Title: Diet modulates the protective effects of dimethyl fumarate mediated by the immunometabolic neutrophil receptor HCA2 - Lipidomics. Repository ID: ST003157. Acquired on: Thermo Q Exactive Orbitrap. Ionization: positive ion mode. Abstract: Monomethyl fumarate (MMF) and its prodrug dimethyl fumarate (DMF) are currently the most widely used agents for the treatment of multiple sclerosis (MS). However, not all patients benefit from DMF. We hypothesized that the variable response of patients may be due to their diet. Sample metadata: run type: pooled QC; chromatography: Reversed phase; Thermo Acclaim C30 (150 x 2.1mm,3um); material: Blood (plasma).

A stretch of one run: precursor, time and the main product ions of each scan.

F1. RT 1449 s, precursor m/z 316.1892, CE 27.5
mz,intensity
316.1892,999
91.9537,51
252.9461,34
299.9805,30
216.8898,27
165.0589,26
97.0688,24

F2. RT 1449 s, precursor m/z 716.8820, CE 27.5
mz,intensity
91.9507,999
240.9684,558
226.9532,510
172.9816,281
697.3041,275
444.1565,268
480.9915,262
81.0321,251
63.9890,238
79.8696,225

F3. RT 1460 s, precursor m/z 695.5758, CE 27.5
mz,intensity
327.2300,999
695.5762,615
91.9517,601
161.0185,134
623.8475,132
91.9468,126
216.7594,123

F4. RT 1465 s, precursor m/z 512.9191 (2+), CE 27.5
mz,intensity
91.9527,999
240.9680,743
903.9731,555
166.6008,538
197.0456,520
124.2627,517
163.8562,495
92.6298,485
218.3947,474
113.7916,461
167.0986,456
71.4227,386

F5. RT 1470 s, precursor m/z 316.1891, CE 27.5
mz,intensity
316.1891,999
91.9487,64
91.9546,41
256.2638,30
281.6962,28

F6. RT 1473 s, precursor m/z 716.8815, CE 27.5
mz,intensity
240.9680,999
91.9546,900
91.9490,819
226.9526,799
160.0795,477
264.1248,450
446.6965,415
145.1546,409
121.9488,405
90.0033,397
89.9695,378
62.0208,356

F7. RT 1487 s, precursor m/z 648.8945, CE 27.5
mz,intensity
91.9507,999
467.8937,582
305.3792,544
342.1779,543
226.9518,528
129.0761,513
115.9865,458

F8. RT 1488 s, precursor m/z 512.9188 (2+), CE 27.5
mz,intensity
91.9536,999
1015.1718,929
91.9490,872
173.5757,767
172.9799,722
239.3194,705
72.2070,688
128.8705,678
105.8290,672

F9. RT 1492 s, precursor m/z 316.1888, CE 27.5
mz,intensity
316.1895,999
260.1255,46
91.9535,37
208.1971,33
238.2539,30
90.9997,29

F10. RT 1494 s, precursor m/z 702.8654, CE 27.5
mz,intensity
91.9516,999
226.9529,988
319.3961,262
189.9815,262
62.0268,242
70.0204,226
60.0808,199

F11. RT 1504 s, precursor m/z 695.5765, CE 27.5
mz,intensity
327.2309,999
695.5714,462
91.9540,345
159.9503,326
113.9186,290
100.9859,282
91.9491,278
56.0868,263

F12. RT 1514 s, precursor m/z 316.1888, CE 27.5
mz,intensity
316.1892,999
260.1262,50
256.2645,33
91.9539,29
91.9490,27
112.1390,25
257.2978,25
77.9665,22
55.0402,21
50.0749,20

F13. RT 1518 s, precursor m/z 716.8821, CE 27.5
mz,intensity
240.9677,999
91.9536,768
226.9532,725
354.0074,499
111.1350,388
229.2685,386
88.8626,339

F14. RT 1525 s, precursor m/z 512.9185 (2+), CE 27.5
mz,intensity
91.9502,999
230.4548,436
652.4028,408
798.7385,405
432.1886,399
222.6649,393
245.3036,379
536.8616,374
146.1802,349
207.2570,347
167.1821,341
152.3047,338
129.3450,318

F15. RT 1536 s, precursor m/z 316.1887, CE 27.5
mz,intensity
316.1891,999
260.1275,42
91.9525,34
88.0858,25

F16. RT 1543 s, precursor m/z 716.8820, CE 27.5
mz,intensity
91.9511,999
226.9523,442
523.1913,323
418.0055,317
621.6375,303
235.2938,257
56.9533,230

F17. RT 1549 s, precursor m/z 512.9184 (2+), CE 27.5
mz,intensity
91.9540,999
603.4326,846
91.9490,773
423.0116,716
862.8497,679
358.9729,679
542.2205,645
331.1580,639
343.6960,613
150.6003,591
145.9257,568

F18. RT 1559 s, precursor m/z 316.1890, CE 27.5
mz,intensity
316.1892,999
91.9512,45
260.1256,40
230.8704,28
61.0239,21
59.0478,18

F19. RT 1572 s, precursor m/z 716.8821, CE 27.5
mz,intensity
91.9544,999
240.9688,829
226.9518,824
590.3217,549
603.9998,536
537.3312,502
96.0366,475
115.1112,439

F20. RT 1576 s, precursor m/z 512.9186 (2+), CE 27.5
mz,intensity
91.9504,999
329.3562,462
258.6114,390
91.3710,375
154.2658,374
353.1826,371
291.4772,361
168.5792,338
82.4067,320
170.7808,315
74.0016,315
82.1475,295

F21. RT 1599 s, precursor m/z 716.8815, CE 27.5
mz,intensity
91.9499,999
226.9534,939
240.9695,834
337.6649,355
589.1199,339
202.2342,318
195.2450,302
91.0340,301
278.1330,291
153.8671,284
96.8679,272

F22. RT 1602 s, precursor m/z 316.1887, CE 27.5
mz,intensity
316.1894,999
260.1254,50
91.9516,49
256.2637,39

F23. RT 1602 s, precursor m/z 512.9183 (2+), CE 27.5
mz,intensity
91.9494,999
91.9546,548
529.0977,514
192.8816,492
574.3685,488
240.9680,468
142.8241,467
85.1017,411
78.9637,410
74.7251,398
73.3176,346

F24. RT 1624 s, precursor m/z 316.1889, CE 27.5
mz,intensity
316.1894,999
91.9524,60
260.1267,51
249.0795,32
57.9631,28

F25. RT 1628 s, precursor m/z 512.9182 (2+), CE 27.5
mz,intensity
91.9525,999
122.9010,480
411.0883,428
219.0870,412
345.0736,402
115.1084,387
213.8233,376
126.1886,368
107.3908,360
74.2487,344
131.5277,341

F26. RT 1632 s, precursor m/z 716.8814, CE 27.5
mz,intensity
91.9527,999
226.9520,940
240.9674,479
103.8572,250
69.9243,243

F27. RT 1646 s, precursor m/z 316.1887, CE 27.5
mz,intensity
316.1890,999
260.1263,53
91.9508,44
145.1367,31
273.7958,29
274.1546,28
141.9938,24

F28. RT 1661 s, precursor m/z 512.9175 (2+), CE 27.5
mz,intensity
91.9528,999
226.9528,649
426.9408,623
197.8194,612
660.2946,603
416.6218,590
90.2166,576
248.0429,571
111.2288,567
124.1143,550
131.2007,550
215.2021,524
97.9835,517
110.1898,516
101.5461,507
112.6433,491
82.0860,468
88.0451,458

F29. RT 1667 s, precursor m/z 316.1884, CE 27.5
mz,intensity
316.1894,999
91.9501,38
256.2653,30
163.1522,28
268.6996,25
98.8717,25

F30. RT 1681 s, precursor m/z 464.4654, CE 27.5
mz,intensity
464.4661,999
91.9497,122
91.9546,78
221.8505,73
172.9129,71
60.9051,71
331.1340,71
433.7403,70
336.8967,69
258.3186,67
235.8387,65
194.1726,61
61.9438,60

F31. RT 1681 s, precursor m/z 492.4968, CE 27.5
mz,intensity
492.4975,999
91.9517,428
240.0728,108
56.8953,73

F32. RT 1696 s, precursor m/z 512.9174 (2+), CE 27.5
mz,intensity
91.9518,999
482.9845,504
348.1305,499
240.9686,427
147.3087,417
234.4847,403
109.8959,403
114.0279,395
144.2661,385
133.5707,382
347.3101,376
75.0489,318

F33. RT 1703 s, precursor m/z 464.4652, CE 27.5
mz,intensity
464.4656,999
91.9513,220
359.3407,110
342.9227,93
436.1220,87
415.6863,87
460.4854,86
268.9677,85
192.1605,79

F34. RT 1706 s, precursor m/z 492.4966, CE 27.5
mz,intensity
492.4976,999
91.9506,259
346.3371,122
137.0484,98
52.0330,92
90.8915,90
81.9129,81

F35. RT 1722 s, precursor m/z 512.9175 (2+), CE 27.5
mz,intensity
91.9510,999
92.6809,912
266.1067,868
415.4208,853
306.3755,844
635.9280,823
87.0484,778
153.3132,756
124.0526,753
229.9559,727
102.9920,718
85.0280,698
85.6771,630

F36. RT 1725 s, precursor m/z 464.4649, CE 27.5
mz,intensity
464.4664,999
91.9504,118
110.9607,62
59.0586,57
266.8212,55
77.1044,54

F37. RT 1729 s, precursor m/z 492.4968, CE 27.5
mz,intensity
492.4985,999
91.9503,143
332.3493,80
405.0366,77
152.8403,75
62.0926,58

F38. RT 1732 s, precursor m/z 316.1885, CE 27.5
mz,intensity
316.1893,999
91.9524,65
260.1273,47
225.8506,30

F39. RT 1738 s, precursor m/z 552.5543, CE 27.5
mz,intensity
492.4977,999
91.9489,48
91.9538,37
214.2482,27

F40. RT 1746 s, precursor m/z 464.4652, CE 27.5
mz,intensity
464.4669,999
91.9490,77
91.9539,77
223.1032,60
211.1726,54
325.9150,53
108.8723,52
55.9960,47
63.9269,45
57.9768,42

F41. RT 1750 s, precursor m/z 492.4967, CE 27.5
mz,intensity
492.4975,999
91.9507,144
147.5754,75
319.0298,72
58.4484,70
68.3720,64
50.1007,60

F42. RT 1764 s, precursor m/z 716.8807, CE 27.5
mz,intensity
91.9504,999
226.9533,682
240.9688,557
322.6887,349
608.3969,287
65.9606,257
385.2533,251
381.2191,250
54.0191,217
51.0792,182

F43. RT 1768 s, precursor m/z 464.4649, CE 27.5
mz,intensity
464.4657,999
91.9498,96
153.1430,81
236.1037,68
387.1769,62
91.9545,61

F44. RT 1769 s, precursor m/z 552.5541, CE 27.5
mz,intensity
492.4977,999
91.9523,76
54.7214,61
80.6635,27
132.9239,26
65.5071,24
73.1440,23
60.8285,23
61.7344,23

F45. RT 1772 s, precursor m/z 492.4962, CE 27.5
mz,intensity
492.4979,999
91.9511,232
386.4127,101
158.1145,82
145.9961,76

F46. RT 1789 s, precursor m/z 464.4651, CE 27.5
mz,intensity
464.4665,999
91.9500,108
91.9553,65
104.9744,50
117.8945,50
106.9089,48

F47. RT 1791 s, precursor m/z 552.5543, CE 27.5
mz,intensity
492.4975,999
91.9506,66
492.5693,41
56.9276,19

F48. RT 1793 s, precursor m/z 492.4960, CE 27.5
mz,intensity
492.4969,999
91.9516,149
322.3879,75
384.2296,68
483.9263,65
252.2219,58
116.0848,57

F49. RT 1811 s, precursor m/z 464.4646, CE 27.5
mz,intensity
464.4660,999
91.9497,58
141.9321,54
53.9213,44

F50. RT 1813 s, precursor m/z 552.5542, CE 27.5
mz,intensity
492.4977,999
91.9511,69
98.8827,25
495.7200,24
394.2755,23

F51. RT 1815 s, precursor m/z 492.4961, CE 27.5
mz,intensity
492.4969,999
91.9535,116
456.7377,69
178.0708,66
448.7634,63
91.9486,62
140.9647,57
79.0579,51
61.9241,51
52.0005,50

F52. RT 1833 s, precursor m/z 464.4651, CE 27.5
mz,intensity
464.4658,999
91.9508,172
103.9463,61
56.9894,48

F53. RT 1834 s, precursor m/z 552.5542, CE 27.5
mz,intensity
492.4973,999
91.9516,62
492.5700,40
354.6745,24
267.8834,24
287.2413,23
329.3419,22
150.9402,22
315.7831,21
484.7040,21
441.6813,21
191.0515,18
66.8953,17

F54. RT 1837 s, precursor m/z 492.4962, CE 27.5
mz,intensity
492.4979,999
91.9519,136
132.5295,73
63.4869,73
344.5144,72
102.8419,68
182.5815,68
116.4667,65
63.1518,64
83.1849,60

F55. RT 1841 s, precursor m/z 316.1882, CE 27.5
mz,intensity
316.1888,999
91.9503,40
223.1352,27
91.8608,27
146.1189,26
211.9750,25

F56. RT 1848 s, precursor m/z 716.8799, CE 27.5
mz,intensity
91.9519,999
226.9528,562
240.9687,556
121.1220,299
51.0298,219
66.9848,208

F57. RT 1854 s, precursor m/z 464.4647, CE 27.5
mz,intensity
464.4658,999
91.9525,124
437.8911,51
76.9102,47
148.8367,47

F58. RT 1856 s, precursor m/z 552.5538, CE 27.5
mz,intensity
492.4975,999
91.9529,58
492.5697,50
472.2494,26
532.1031,23
93.0373,23
348.6924,21

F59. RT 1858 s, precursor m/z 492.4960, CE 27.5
mz,intensity
492.4979,999
91.9510,175
206.8338,73
151.9667,62
69.9708,61

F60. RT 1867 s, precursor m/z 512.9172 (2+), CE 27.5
mz,intensity
91.9521,999
278.8528,826
240.9700,748
747.7422,657
196.9318,613
133.8728,605
82.1462,588
202.4062,583
203.4891,553
72.9167,520
200.4717,506

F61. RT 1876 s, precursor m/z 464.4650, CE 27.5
mz,intensity
464.4663,999
91.9528,123
156.1839,62
186.5586,60
158.5445,57
108.4575,56
116.6123,51
51.6068,50
62.4343,49
67.7564,49
68.6789,47
101.6893,47
69.1748,44
54.4697,39

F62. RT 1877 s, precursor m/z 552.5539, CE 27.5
mz,intensity
492.4973,999
552.5470,31
91.9497,31
91.9546,24
325.9287,20
286.9730,19
126.8934,19

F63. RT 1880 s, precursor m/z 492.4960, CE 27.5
mz,intensity
492.4980,999
91.9538,89
91.9492,84
283.2381,69
259.0368,67
215.2685,56
